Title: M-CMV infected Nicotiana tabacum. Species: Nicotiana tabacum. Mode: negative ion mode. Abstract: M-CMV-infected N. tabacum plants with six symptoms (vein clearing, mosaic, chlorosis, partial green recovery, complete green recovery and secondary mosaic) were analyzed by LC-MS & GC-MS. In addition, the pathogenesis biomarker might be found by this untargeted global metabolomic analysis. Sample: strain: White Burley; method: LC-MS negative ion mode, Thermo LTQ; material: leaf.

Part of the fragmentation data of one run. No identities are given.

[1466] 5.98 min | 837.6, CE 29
strong (>30%): 559.4
medium (5-30%): 560.4
weak (<5%): 577.3

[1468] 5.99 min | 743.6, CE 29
strong (>30%): 507.3
medium (5-30%): 279.2 505.3 508.3
weak (<5%): 415.2 741.8 743.8

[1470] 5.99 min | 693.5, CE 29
strong (>30%): 277.2 279.3 413.2 415.2 431.1 433.2
medium (5-30%): 416.2
weak (<5%): 278.1 280.3 432.3

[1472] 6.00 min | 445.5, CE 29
strong (>30%): 313.3 415.4
medium (5-30%): 190.9 295.2 314.3 331.3 332.3 416.4 427.4 428.4

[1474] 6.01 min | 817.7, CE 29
strong (>30%): 537.3 561.5
medium (5-30%): 538.4 560.8 562.4
weak (<5%): 539.4 728.0

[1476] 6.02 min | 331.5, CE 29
strong (>30%): 313.4
medium (5-30%): 314.3 331.3

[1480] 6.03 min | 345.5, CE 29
strong (>30%): 313.2 331.3
medium (5-30%): 314.2 332.2

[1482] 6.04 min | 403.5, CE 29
strong (>30%): 313.2 387.4 388.4
medium (5-30%): 148.8 314.3 331.3 332.4
weak (<5%): 385.4

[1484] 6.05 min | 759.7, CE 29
strong (>30%): 627.7 628.7

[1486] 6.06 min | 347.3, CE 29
strong (>30%): 314.1
medium (5-30%): 315.2 332.2 333.2
weak (<5%): 316.2

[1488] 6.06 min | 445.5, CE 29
strong (>30%): 313.3 415.4
medium (5-30%): 191.0 295.3 314.3 331.3 416.4 427.4 428.3
weak (<5%): 332.3

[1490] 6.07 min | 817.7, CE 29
strong (>30%): 537.3 538.3 561.4
medium (5-30%): 539.3 560.5 562.4
weak (<5%): 555.4 559.3 579.5

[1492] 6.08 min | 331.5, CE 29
strong (>30%): 313.3
medium (5-30%): 314.3 331.3

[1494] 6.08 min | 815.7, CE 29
strong (>30%): 537.4 559.4
medium (5-30%): 538.5 560.4
weak (<5%): 577.4

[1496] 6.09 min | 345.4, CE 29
strong (>30%): 313.3 331.3
medium (5-30%): 314.2 332.3

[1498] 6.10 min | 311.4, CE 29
strong (>30%): 293.2 311.3
medium (5-30%): 182.8 184.0 267.3 278.7 294.3
weak (<5%): 197.9 265.4 292.2

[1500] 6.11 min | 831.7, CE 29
strong (>30%): 699.8 700.9 741.7 742.7
medium (5-30%): 537.4 575.3
weak (<5%): 576.4

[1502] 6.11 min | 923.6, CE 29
strong (>30%): 541.2 893.6 894.6
medium (5-30%): 468.2 483.3 555.3 597.4 614.3 627.2 891.5

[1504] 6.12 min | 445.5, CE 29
strong (>30%): 313.3 415.4
medium (5-30%): 176.9 190.9 295.4 314.3 331.3 416.5 427.3 428.4

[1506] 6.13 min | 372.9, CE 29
strong (>30%): 341.3 359.4
medium (5-30%): 331.3 342.4 355.4 356.6
weak (<5%): 353.4 354.5 360.3

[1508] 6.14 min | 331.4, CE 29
strong (>30%): 313.3
medium (5-30%): 314.3 331.2

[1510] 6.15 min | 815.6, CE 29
strong (>30%): 537.4 559.3
medium (5-30%): 538.4 560.3
weak (<5%): 555.4

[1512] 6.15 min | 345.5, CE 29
strong (>30%): 313.3 331.3
medium (5-30%): 314.3 332.3

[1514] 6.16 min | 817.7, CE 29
strong (>30%): 537.4 538.4 559.4 560.4
medium (5-30%): 539.4 561.4 815.5
weak (<5%): 555.4 562.5

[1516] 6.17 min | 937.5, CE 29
strong (>30%): 555.3 907.6
medium (5-30%): 540.3 627.2 908.6
weak (<5%): 657.3

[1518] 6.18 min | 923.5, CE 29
strong (>30%): 541.2 893.7 894.7
medium (5-30%): 468.3 483.4 555.3 597.3 613.2 614.3 891.6

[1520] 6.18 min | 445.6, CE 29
strong (>30%): 313.3 415.4
medium (5-30%): 177.0 191.0 295.3 314.3 331.3 416.4 427.4 428.5

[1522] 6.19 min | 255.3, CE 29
strong (>30%): 255.2
medium (5-30%): 237.1
weak (<5%): 234.2 235.8 238.1

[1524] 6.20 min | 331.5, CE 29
strong (>30%): 313.3
medium (5-30%): 314.3 331.3

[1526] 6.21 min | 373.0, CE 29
strong (>30%): 341.3 359.4
medium (5-30%): 331.5 342.4 355.1 360.4 373.1
weak (<5%): 255.3 354.2 356.3

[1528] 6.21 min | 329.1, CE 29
strong (>30%): 311.4 312.4
medium (5-30%): 255.3 310.4 313.3 329.4
weak (<5%): 122.2 198.7 230.3 295.9

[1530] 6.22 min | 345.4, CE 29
strong (>30%): 313.3 331.2
medium (5-30%): 314.3 332.2

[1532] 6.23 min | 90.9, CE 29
strong (>30%): 90.8
weak (<5%): 59.0 71.0 88.9

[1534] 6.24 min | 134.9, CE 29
strong (>30%): 90.8
medium (5-30%): 134.8
weak (<5%): 115.7 116.8

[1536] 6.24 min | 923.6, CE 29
strong (>30%): 541.3 893.6 894.6
medium (5-30%): 468.2 483.2 484.3 597.5 614.4 615.4 891.5

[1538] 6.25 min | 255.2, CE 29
strong (>30%): 255.2
medium (5-30%): 237.3
weak (<5%): 162.0 195.2 209.8 210.9 212.1 238.3

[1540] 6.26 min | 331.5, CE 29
strong (>30%): 313.3
medium (5-30%): 314.2 331.2

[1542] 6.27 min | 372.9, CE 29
strong (>30%): 341.4
medium (5-30%): 311.0 329.0 342.4 355.5 359.4 360.2
weak (<5%): 224.1 298.5 313.4

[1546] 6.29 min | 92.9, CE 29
strong (>30%): 92.7
weak (<5%): 71.9 89.9

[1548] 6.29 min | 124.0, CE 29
strong (>30%): 61.6 79.7 123.9
medium (5-30%): 59.8 90.9 91.7 103.8 104.9
weak (<5%): 92.8 106.0

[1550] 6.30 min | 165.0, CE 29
strong (>30%): 120.8 136.9 146.9 148.9 165.0
medium (5-30%): 73.9 74.8 101.8 132.8 135.5

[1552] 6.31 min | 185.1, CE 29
strong (>30%): 146.8 165.9 166.9
medium (5-30%): 88.9 91.8 123.9 141.0 145.9 148.0 184.9

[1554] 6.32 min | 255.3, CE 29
strong (>30%): 255.1
medium (5-30%): 236.9
weak (<5%): 160.9 192.1 209.0 210.8 213.2 232.8 234.5 238.0

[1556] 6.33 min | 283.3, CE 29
strong (>30%): 265.2 283.1
medium (5-30%): 141.0 151.8 161.0 171.1 238.9 254.6 266.2 268.8

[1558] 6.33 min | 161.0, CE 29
strong (>30%): 100.8 116.7 130.7 132.7
medium (5-30%): 58.6 72.8 88.8 96.7 112.9 160.9

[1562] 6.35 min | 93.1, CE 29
strong (>30%): 92.8
weak (<5%): 74.9

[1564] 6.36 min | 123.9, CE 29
strong (>30%): 61.7 79.8 104.8 123.8
medium (5-30%): 59.7 79.0 90.8 92.9 103.9 105.9

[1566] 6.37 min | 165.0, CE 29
strong (>30%): 101.8 120.9 132.8 137.0 146.7 148.9
medium (5-30%): 73.6 100.9 135.9 164.9

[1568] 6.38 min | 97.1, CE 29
strong (>30%): 96.8
weak (<5%): 52.7

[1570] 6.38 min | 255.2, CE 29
strong (>30%): 237.0 255.2
medium (5-30%): 210.8 225.0 235.9
weak (<5%): 145.0 147.0 224.2 238.1 247.8

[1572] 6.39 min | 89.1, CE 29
strong (>30%): 88.7
weak (<5%): 70.9

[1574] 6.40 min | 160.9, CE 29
strong (>30%): 72.8 100.9 116.8 130.8 133.0
medium (5-30%): 88.8 96.9 112.9 142.8 160.9

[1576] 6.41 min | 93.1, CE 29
strong (>30%): 92.7
weak (<5%): 72.9

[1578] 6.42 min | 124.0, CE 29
strong (>30%): 61.7 79.2 79.9 104.9 123.9
medium (5-30%): 59.8 91.8 92.8 104.0 105.8

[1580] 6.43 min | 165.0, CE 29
strong (>30%): 102.0 132.9 136.0 137.0 146.9 148.9
medium (5-30%): 73.8 101.0 120.4 121.0

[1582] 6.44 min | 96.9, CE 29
strong (>30%): 96.7
weak (<5%): 52.7

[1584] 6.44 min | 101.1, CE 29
strong (>30%): 100.9
weak (<5%): 81.9

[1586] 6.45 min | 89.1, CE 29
strong (>30%): 88.8
weak (<5%): 76.0

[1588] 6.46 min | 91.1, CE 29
strong (>30%): 90.7
weak (<5%): 70.9 72.0

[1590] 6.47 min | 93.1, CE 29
strong (>30%): 92.8
weak (<5%): 73.9

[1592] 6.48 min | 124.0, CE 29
strong (>30%): 61.8 79.6 104.8 123.8
medium (5-30%): 91.7 92.8 104.0 105.8
weak (<5%): 59.8 60.8

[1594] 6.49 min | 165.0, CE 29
strong (>30%): 101.8 120.9 132.9 136.1 136.9 148.9 164.8
medium (5-30%): 73.8 100.9 147.0

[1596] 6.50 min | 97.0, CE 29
strong (>30%): 96.7
weak (<5%): 52.7

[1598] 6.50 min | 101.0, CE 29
strong (>30%): 100.8
weak (<5%): 71.0 81.8 82.9

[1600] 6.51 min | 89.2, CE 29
strong (>30%): 75.9

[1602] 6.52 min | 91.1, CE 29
strong (>30%): 90.7
weak (<5%): 61.0 77.9

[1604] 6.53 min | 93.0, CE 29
strong (>30%): 92.8
weak (<5%): 58.9

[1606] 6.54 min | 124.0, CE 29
strong (>30%): 61.6 79.6 104.9 123.8
medium (5-30%): 59.8 91.9 92.8 103.7
weak (<5%): 78.1 105.9

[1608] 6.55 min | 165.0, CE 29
strong (>30%): 101.9 121.0 135.9 136.9 148.9
medium (5-30%): 73.9 102.9 132.9 146.9 164.9

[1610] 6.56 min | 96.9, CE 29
strong (>30%): 96.7
weak (<5%): 52.7

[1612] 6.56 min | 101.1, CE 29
strong (>30%): 100.7
weak (<5%): 72.9 81.8

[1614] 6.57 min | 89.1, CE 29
strong (>30%): 88.7
medium (5-30%): 88.0

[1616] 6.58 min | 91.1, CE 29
strong (>30%): 90.7
weak (<5%): 77.0

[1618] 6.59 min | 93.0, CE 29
strong (>30%): 92.7
weak (<5%): 59.9 61.9

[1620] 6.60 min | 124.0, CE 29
strong (>30%): 61.7 79.7 123.9
medium (5-30%): 78.9 91.9 92.9 103.8 104.9
weak (<5%): 60.8 105.9

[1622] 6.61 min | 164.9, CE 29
strong (>30%): 101.8 120.9 136.9 148.9
medium (5-30%): 74.8 102.8 132.8 135.9 146.9 164.9

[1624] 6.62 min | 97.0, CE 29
strong (>30%): 52.7

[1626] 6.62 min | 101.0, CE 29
strong (>30%): 100.8
weak (<5%): 72.9 81.8 82.9

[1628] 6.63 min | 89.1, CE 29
strong (>30%): 88.7
medium (5-30%): 88.1

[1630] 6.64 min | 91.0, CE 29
strong (>30%): 90.7
weak (<5%): 60.0

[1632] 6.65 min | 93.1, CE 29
strong (>30%): 92.8
weak (<5%): 91.8

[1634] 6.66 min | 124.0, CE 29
strong (>30%): 61.6 79.7 123.8
medium (5-30%): 79.0 103.9 104.8
weak (<5%): 91.8 92.9 105.9

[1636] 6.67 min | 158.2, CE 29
strong (>30%): 158.1
weak (<5%): 111.8 112.8 114.8 139.0

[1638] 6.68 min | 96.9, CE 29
strong (>30%): 96.7
weak (<5%): 52.7

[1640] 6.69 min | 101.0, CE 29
strong (>30%): 100.8
weak (<5%): 59.0 72.9 81.8

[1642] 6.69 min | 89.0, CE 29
strong (>30%): 88.8
weak (<5%): 70.9

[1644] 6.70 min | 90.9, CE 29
strong (>30%): 90.8
weak (<5%): 88.9

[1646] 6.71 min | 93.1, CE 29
strong (>30%): 92.8
weak (<5%): 71.9

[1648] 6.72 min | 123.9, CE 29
strong (>30%): 61.7 79.5 123.9
medium (5-30%): 92.0 104.9
weak (<5%): 92.7 103.8 105.9

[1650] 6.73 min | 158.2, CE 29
strong (>30%): 158.1
weak (<5%): 111.7 112.9 114.9 139.0 140.9

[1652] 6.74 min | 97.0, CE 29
strong (>30%): 96.9
weak (<5%): 52.6

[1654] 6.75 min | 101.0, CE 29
strong (>30%): 100.8
weak (<5%): 57.9 72.8 81.8

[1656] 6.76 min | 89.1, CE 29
strong (>30%): 88.7
medium (5-30%): 87.7

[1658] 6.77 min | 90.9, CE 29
strong (>30%): 90.7
weak (<5%): 58.9 70.9 73.0

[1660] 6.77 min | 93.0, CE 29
strong (>30%): 92.9
weak (<5%): 73.9

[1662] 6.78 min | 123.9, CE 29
strong (>30%): 61.8 79.9 123.9
medium (5-30%): 79.2 103.8 104.8
weak (<5%): 91.7 93.0 105.8

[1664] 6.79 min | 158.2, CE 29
strong (>30%): 158.1
weak (<5%): 111.9 112.8 139.0 141.0

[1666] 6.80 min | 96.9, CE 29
strong (>30%): 96.8
weak (<5%): 52.6

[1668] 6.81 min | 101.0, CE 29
strong (>30%): 100.7
weak (<5%): 72.8 81.8

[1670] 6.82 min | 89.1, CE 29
strong (>30%): 88.8
weak (<5%): 75.9

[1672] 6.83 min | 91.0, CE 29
strong (>30%): 90.7
weak (<5%): 71.9 72.9

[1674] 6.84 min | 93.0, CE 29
strong (>30%): 92.8
weak (<5%): 72.9

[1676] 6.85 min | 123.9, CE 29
strong (>30%): 61.8 79.6
medium (5-30%): 104.8 123.8
weak (<5%): 94.9 103.7

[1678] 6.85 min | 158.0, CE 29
strong (>30%): 158.0
weak (<5%): 111.8 112.8 138.9 140.9

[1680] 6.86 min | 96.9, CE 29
strong (>30%): 96.8
weak (<5%): 52.7

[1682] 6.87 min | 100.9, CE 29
strong (>30%): 100.8
weak (<5%): 56.9 72.9 74.9 81.7

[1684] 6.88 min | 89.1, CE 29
strong (>30%): 88.8
medium (5-30%): 87.8

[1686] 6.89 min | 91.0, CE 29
strong (>30%): 90.7
medium (5-30%): 89.9

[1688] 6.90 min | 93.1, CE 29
strong (>30%): 92.7
weak (<5%): 72.9

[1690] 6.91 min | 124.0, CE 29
strong (>30%): 61.7 79.7 123.9
medium (5-30%): 79.0 104.8
weak (<5%): 59.9 91.8 104.0

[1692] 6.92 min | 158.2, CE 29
strong (>30%): 158.0
weak (<5%): 96.9 111.0 111.9 112.9 128.0 138.7

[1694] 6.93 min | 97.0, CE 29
strong (>30%): 96.7
weak (<5%): 52.6

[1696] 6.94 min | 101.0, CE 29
strong (>30%): 100.8
weak (<5%): 72.9 81.7

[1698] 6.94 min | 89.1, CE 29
strong (>30%): 88.8
medium (5-30%): 87.9

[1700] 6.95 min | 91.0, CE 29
strong (>30%): 90.6
weak (<5%): 73.9

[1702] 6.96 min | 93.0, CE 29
strong (>30%): 92.8
weak (<5%): 60.9

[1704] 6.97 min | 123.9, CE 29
strong (>30%): 61.7 79.6 123.9
medium (5-30%): 104.9
weak (<5%): 59.8 103.8

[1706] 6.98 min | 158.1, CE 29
strong (>30%): 158.1
weak (<5%): 111.8 112.9 139.0 140.1
